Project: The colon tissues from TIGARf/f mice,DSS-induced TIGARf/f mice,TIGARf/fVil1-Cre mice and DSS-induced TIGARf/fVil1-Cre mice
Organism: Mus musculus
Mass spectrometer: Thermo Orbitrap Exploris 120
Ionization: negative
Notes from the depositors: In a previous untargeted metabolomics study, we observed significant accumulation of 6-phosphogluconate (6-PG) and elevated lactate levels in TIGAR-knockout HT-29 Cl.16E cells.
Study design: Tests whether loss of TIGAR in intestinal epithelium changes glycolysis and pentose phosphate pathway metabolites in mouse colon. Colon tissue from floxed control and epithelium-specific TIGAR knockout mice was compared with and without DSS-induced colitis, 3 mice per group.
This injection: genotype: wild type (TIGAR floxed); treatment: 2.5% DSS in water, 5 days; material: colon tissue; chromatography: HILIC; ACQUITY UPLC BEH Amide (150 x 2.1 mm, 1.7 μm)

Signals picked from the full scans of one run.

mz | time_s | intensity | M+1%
202.9874 | 181 | 2.4e5 | -
188.0345 | 181 | 2.1e5 | -
226.9526 | 181 | 1.9e5 | -
565.3219 | 181 | 1.7e5 | -
192.9814 | 181 | 1.3e5 | -
239.0597 | 181 | 1.3e5 | -
494.3346 | 181 | 1.1e6 | 31
197.8079 | 181 | 1.8e5 | -
483.0905 | 181 | 1.6e5 | -
210.9352 | 181 | 1.3e5 | -
938.5527 | 181 | 1.3e5 | -
823.5608 | 181 | 1.0e6 | 44
922.5793 | 181 | 9.0e5 | 47
816.5304 | 181 | 7.5e5 | 46
93.3981 | 181 | 2.7e5 | -
925.5508 | 181 | 2.1e5 | 63
531.2547 | 181 | 1.6e5 | -
537.3409 | 181 | 1.6e5 | -
533.2528 | 181 | 1.6e5 | -
93.5096 | 181 | 1.3e5 | -
838.5601 | 181 | 5.4e5 | 56
132.8679 | 181 | 3.8e5 | -
368.2411 | 181 | 2.5e5 | -
199.9098 | 181 | 2.4e5 | -
928.5261 | 181 | 1.4e5 | 48
186.0772 | 181 | 1.4e5 | -
998.5650 | 181 | 1.3e5 | -
581.3924 | 181 | 1.3e5 | -
473.2884 | 182 | 3.6e5 | -
215.0020 | 182 | 2.9e5 | -
898.5328 | 182 | 1.8e5 | 49
149.9867 | 182 | 1.5e5 | -
1004.5816 | 182 | 1.3e5 | 73
184.0102 | 182 | 5.5e5 | -
201.9067 | 182 | 2.6e5 | -
427.2618 | 182 | 2.0e5 | -
788.5220 | 182 | 2.6e5 | 36
148.0404 | 182 | 1.5e5 | -
764.5182 | 183 | 2.3e5 | -
392.9638 | 183 | 1.9e5 | -
826.5592 | 183 | 1.3e5 | -
158.0611 | 183 | 1.3e5 | -
825.5746 | 184 | 3.1e5 | 50
845.5637 | 184 | 6.0e5 | 46
174.9925 | 184 | 5.3e5 | -
142.0874 | 184 | 1.5e5 | -
924.5931 | 184 | 3.7e5 | 38
119.9470 | 185 | 6.0e5 | -
211.9292 | 185 | 5.0e5 | -
812.5449 | 185 | 2.4e5 | 38
766.5408 | 185 | 1.9e5 | -
763.5104 | 185 | 2.9e5 | -
214.0333 | 185 | 1.6e5 | -
192.8807 | 185 | 1.4e5 | -
130.0591 | 185 | 1.3e5 | -
772.5280 | 186 | 4.4e5 | 57
112.0404 | 186 | 1.8e5 | -
175.8654 | 186 | 1.4e5 | -
216.9892 | 186 | 1.3e5 | -
814.5603 | 187 | 9.0e5 | 57
219.0074 | 187 | 2.4e5 | -
770.5124 | 187 | 2.4e5 | 54
797.5445 | 187 | 1.5e5 | -
904.5268 | 187 | 1.5e5 | 53
180.0163 | 187 | 1.5e5 | -
790.5154 | 187 | 1.4e5 | -
799.5605 | 187 | 6.3e5 | 47
310.9665 | 187 | 1.9e5 | -
874.5334 | 187 | 1.4e5 | 56
202.0181 | 187 | 1.4e5 | -
819.5498 | 187 | 1.0e6 | 52
792.5313 | 187 | 6.3e5 | 57
90.7315 | 187 | 1.8e5 | -
896.5632 | 187 | 1.3e5 | 57
898.5790 | 187 | 6.2e5 | 51
748.5269 | 187 | 5.5e5 | 47
220.8731 | 187 | 2.6e5 | -
738.5077 | 187 | 2.6e5 | 47
901.5507 | 187 | 1.8e5 | -
214.9038 | 187 | 1.6e5 | -
309.0689 | 188 | 2.9e5 | -
415.1143 | 188 | 1.8e5 | -
213.9263 | 188 | 1.8e5 | -
211.0588 | 188 | 1.8e5 | -
170.8874 | 188 | 2.0e5 | -
802.5581 | 188 | 1.5e5 | -
287.0449 | 189 | 1.2e5 | -
203.0231 | 189 | 4.0e5 | -
790.5606 | 189 | 6.4e5 | 43
119.0350 | 189 | 1.4e5 | -
788.5458 | 190 | 3.6e5 | 49
159.1027 | 190 | 2.2e5 | -
722.5128 | 190 | 8.9e5 | 44
374.9917 | 190 | 4.8e5 | -
266.9154 | 190 | 3.9e5 | -
377.9664 | 190 | 1.3e5 | -
204.0000 | 191 | 2.1e5 | -
167.8370 | 191 | 1.8e5 | -
203.0328 | 191 | 1.7e5 | -
177.8623 | 191 | 1.6e5 | -
